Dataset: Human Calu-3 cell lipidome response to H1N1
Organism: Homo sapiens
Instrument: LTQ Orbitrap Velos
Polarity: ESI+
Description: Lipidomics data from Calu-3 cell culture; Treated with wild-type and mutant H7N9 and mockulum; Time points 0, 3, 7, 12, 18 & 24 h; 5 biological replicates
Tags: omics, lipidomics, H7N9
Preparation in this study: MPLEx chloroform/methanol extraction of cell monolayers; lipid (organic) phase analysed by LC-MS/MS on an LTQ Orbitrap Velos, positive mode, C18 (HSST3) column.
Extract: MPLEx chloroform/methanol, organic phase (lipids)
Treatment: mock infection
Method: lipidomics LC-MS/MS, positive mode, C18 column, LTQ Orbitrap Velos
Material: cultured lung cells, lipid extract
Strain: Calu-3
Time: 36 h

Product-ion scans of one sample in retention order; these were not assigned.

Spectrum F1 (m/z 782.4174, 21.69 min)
strong (>30%): 722.3470 723.5380
medium (5-30%): 721.3926 764.3931 184.1118 599.4966 736.2388 660.4619 738.3773 752.0386 659.4407 636.4565 701.4994 679.4054
weak (<5%): 602.8766 766.9957 726.6243 765.3932 704.8590 247.1802 710.0533 442.2603 641.5453 567.3856 697.2965 592.3463 460.3918 264.2622 769.1969 725.9581

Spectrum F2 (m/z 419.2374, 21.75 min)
strong (>30%): 297.1227 221.0799
medium (5-30%): 117.0332 193.0553 219.0917
weak (<5%): 401.2319 323.2278 181.0708

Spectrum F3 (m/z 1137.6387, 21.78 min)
strong (>30%): 1076.5970 1093.5081 1049.6449 1048.2487 1114.9056 751.6420 490.0903 1085.5597 811.4069 986.6346 1119.5912 1101.7412 997.5658 749.7253 1120.2202 1051.7969
medium (5-30%): 1052.7539 560.2931 853.2535 908.5330 1099.3419 838.4269 1089.8337 1043.4086 845.6295 769.3674 1032.5706 624.9521 1025.5826 1094.2273 881.9070 1123.5830 1087.9330 586.1987 1091.0664 1047.1860

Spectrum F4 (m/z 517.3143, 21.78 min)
strong (>30%): 517.3124 355.2518
medium (5-30%): 458.2717 104.1069
weak (<5%): 457.2667 230.0657 478.8966 474.2639 438.8457 274.2714 401.0937 112.0207 285.9655 352.0695 249.9962 314.0015 341.2841

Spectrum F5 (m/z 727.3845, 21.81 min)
strong (>30%): 669.3292 613.2668
medium (5-30%): 369.1818 433.0966 313.1211 133.0079 506.9163 372.3738 259.8384 185.0876 114.1285 186.0409 440.3628

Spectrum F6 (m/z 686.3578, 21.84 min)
strong (>30%): 625.3919 669.2719 431.1534 430.1078 627.2150 623.7679 668.3732 643.2573 343.1510 429.2065 468.2854 581.5930 667.7186 658.3088
medium (5-30%): 566.4304 654.4122 524.3802 626.3964 545.3627 682.7267 565.4801 464.1158 212.2604 279.0200 225.0395 310.3608 612.4255 543.2573 369.8278 322.1918 656.1357 184.1112 499.2232 472.1453 570.6966 371.1541

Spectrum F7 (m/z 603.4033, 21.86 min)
strong (>30%): 319.3310 341.3689 560.4094 247.2161 542.3857 523.3687 473.7717 585.4421 559.6063 518.1915
medium (5-30%): 245.2520 471.2282 516.5078 593.3246 235.1136 267.3247 321.3262 526.1996 561.9315 477.1537 337.0162 544.1110 399.2681 531.3616 221.8741 576.2697 339.2102 163.0955 354.2408 160.8419 307.3196 157.0679 493.5246 135.0807 332.9702

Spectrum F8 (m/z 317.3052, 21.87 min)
strong (>30%): 299.2791 93.0745 300.3196
medium (5-30%): 217.1462 195.2321 257.0678 285.2372 135.1805 244.2822 85.0964 259.0786
weak (<5%): 227.2715

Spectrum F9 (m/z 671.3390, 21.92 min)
strong (>30%): 615.2743 370.1860 671.3376 559.2122 371.1887 369.1823
medium (5-30%): 614.2720 558.2094 181.0259 314.1232 313.1198 315.1250 284.1130 283.1092 182.0291 245.0935
weak (<5%): 246.0969 557.2065 285.1151 183.0302 503.1490 189.0314 247.0986

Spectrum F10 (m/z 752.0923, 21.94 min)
strong (>30%): 669.3845 735.0668
medium (5-30%): 653.6245 734.1805
weak (<5%): 171.0900 693.4695 695.4744 562.4705

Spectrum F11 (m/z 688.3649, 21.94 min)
strong (>30%): 671.3604 627.2668
medium (5-30%): 670.4016 526.3548 632.5346 349.3438
weak (<5%): 645.4495 680.0210 629.4282 672.1877 432.0730 683.8356 433.1394 503.3906 660.2641 205.9288 343.1839 322.0489 572.4175 585.3665 631.4081 505.3438 625.3046 414.1044 565.2579 597.2523 628.3408 683.1241 623.2944

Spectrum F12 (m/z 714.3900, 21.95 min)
strong (>30%): 613.2682 669.3306 369.1822 557.2056
medium (5-30%): 313.1197 283.1094 181.0258
weak (<5%): 245.0936 339.1720 283.2628

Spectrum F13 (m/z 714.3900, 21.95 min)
strong (>30%): 669.4052
medium (5-30%): 697.5077 580.5624 658.3893
weak (<5%): 629.4486 655.4211 698.2561 636.4586 524.4489 528.3582 486.2594 390.1287 506.3782 653.4017 654.3865 468.3226 446.1697 706.4486 252.0601 437.2570 504.4690 203.1099 695.3503

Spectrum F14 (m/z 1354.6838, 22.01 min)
strong (>30%): 1293.6151 1267.6829 1340.0114 1248.9167 1194.6219 876.8959 1246.9824 1249.8766 770.9139 1312.3339
medium (5-30%): 1048.5850 1313.4486 707.1871 1169.5935 1014.9113 1175.1362 599.1810 1319.0177 792.2562 1220.4871 1335.7925 907.1346 1146.2386 1070.4833 1281.9846 565.1701 1237.7217 1310.2455 1294.4893 524.5779 390.0073 1069.6168 1274.2876 1023.6616 1133.4178

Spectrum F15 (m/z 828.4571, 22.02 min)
strong (>30%): 142.1226 184.0729 160.1331
medium (5-30%): 669.3304 309.2780 613.2661 557.2004
weak (<5%): 369.1747 298.6732 124.8557 620.3508 426.1879 332.2757 441.7173 137.8463 206.9618 423.6591 167.8320 172.0516 162.1220 453.9834 99.9856

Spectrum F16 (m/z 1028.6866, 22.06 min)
strong (>30%): 967.6774 968.5853 1010.6356 526.3907
medium (5-30%): 465.1957 981.6964 546.3904 1012.5354 897.7161 284.0133 944.8833 1006.3820 949.0454 972.5208 980.3918 1026.7356 787.4846 984.6404 1009.8719 975.2716 970.4404 1019.7130 558.2378 941.3064 993.5691 906.7325 924.8302 943.1080 986.3416 688.3054 525.3910 691.5601 862.6000 458.2721 739.3956 1021.2415

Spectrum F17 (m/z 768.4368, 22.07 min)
strong (>30%): 100.1122 613.2678 669.3307 369.1821
medium (5-30%): 557.2053 184.0730 313.1195
weak (<5%): 100.0877 283.1089 181.0261

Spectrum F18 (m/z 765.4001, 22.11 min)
strong (>30%): 667.4907
medium (5-30%): 669.4264 747.0648 747.6768 705.5343 730.4177 481.1539
weak (<5%): 748.5718 702.5159 704.7101 729.5007 668.3834 733.4797 735.1329

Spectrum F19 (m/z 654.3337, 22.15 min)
strong (>30%): 637.4500 369.1520 548.1116 580.8856 608.1829 598.4294 607.2538 143.0704 549.9888 508.2132 285.9958
medium (5-30%): 398.8435 549.1039

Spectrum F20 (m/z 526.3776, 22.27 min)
strong (>30%): 470.1032
medium (5-30%): 471.1654 469.2105 508.3481
weak (<5%): 465.3840 414.0901

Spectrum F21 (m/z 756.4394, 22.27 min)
strong (>30%): 613.2675 669.3302 184.0729 369.1822
medium (5-30%): 557.2048 313.1203 146.9822 104.1072
weak (<5%): 565.2687 245.0938 283.1102 665.6736 157.0725 277.2095 740.1606 189.0399 158.1970 253.0478

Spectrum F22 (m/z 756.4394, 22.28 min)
strong (>30%): 738.6959 696.6683 697.5334 565.3939 564.2149
medium (5-30%): 737.4604 599.4493 633.6224 501.1919 669.4773 651.2291 659.6311 487.4151 572.4345 698.3677 719.8534 732.3970 751.1246 547.3312 736.4768 714.2706 728.6946 353.6801 704.5515 710.8588 695.3876 691.0277 684.2162 398.9898 613.4204 609.1321 558.2604 523.4935 524.6056 378.8284 746.6041

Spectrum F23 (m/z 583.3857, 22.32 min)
strong (>30%): 527.2015
medium (5-30%): 583.3776 526.3308 528.2692 565.3821
weak (<5%): 524.3636 525.2672 523.2495 509.3572 309.2708 471.1458

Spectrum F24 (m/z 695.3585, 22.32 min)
strong (>30%): 635.2901 184.0729
medium (5-30%): 104.1071 613.2460 452.1151 423.1628 390.9918 215.8725 349.3774 434.4238 413.9108
weak (<5%): 324.3418

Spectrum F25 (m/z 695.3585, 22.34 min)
strong (>30%): 678.4592 686.6248 635.3314 637.4224 636.3143 624.4230 654.2720 679.4182 490.2671 555.3387 579.5468 652.5126 639.4768 356.1688 633.3525 659.2567 516.4786 339.2823 668.4650 512.3680 677.1327 680.7198 667.3365 391.1501 445.4894 660.7142 416.2581
medium (5-30%): 560.3135 264.1382 597.7986 634.2274 488.4527 615.2383 582.2213 573.7509 553.4853

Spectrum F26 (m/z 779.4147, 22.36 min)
strong (>30%): 761.3979 719.2596 743.2247
medium (5-30%): 659.2242 764.4293 681.5332 736.6793 677.6064 762.4684 735.4022 523.3717 489.2885 692.4552 717.6804 658.0636 776.0762 728.4476 655.0293 470.8470 521.3040 637.5192 716.2354 457.0859 736.0237 751.2968 495.0194 689.3098 734.2582 657.2821 469.0260 759.0944 590.4503 649.4732 473.1876 331.6888 467.1541

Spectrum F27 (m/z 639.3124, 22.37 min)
strong (>30%): 583.2483 527.1859
medium (5-30%): 582.2457 526.1830 639.3110 394.0891 395.0916
weak (<5%): 393.0859 338.0269 471.1240 470.1199 337.0228 339.0291 525.1806

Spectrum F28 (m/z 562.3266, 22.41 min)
strong (>30%): 503.2501
medium (5-30%): 544.4853 475.3807
weak (<5%): 506.3427 184.0045 507.3389 543.4798 545.3990

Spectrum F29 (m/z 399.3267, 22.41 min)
strong (>30%): 399.3288 109.0649 97.0649 381.3151
medium (5-30%): 271.2054 127.1118 109.1012 123.0805 135.1168 269.1898 121.1012 149.1324 95.0857 159.1167 177.1272 147.1168 203.1791 313.2525 199.0727 189.1635 161.1324 133.1011 363.3042 123.1168 173.1323 175.1481 299.2371 145.1012
weak (<5%): 163.1481 213.1635 177.1636 295.2419 253.1949 187.1479 201.1635 107.0856

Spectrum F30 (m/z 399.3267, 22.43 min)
strong (>30%): 399.3216 382.3684 381.4007
medium (5-30%): 311.2153 255.2798 353.2339 269.2039 339.2896 342.8985 341.1944 300.2459 312.2356 364.3236 273.2634 298.2945 340.3522 299.2218 257.1936 243.0958 215.0408 363.2583 271.2625 244.1703
weak (<5%): 199.2192 178.1151 233.1837 288.1091 229.1900 384.3516 324.2637 281.1046 111.0801 371.3645 232.2137 256.1372 116.9644
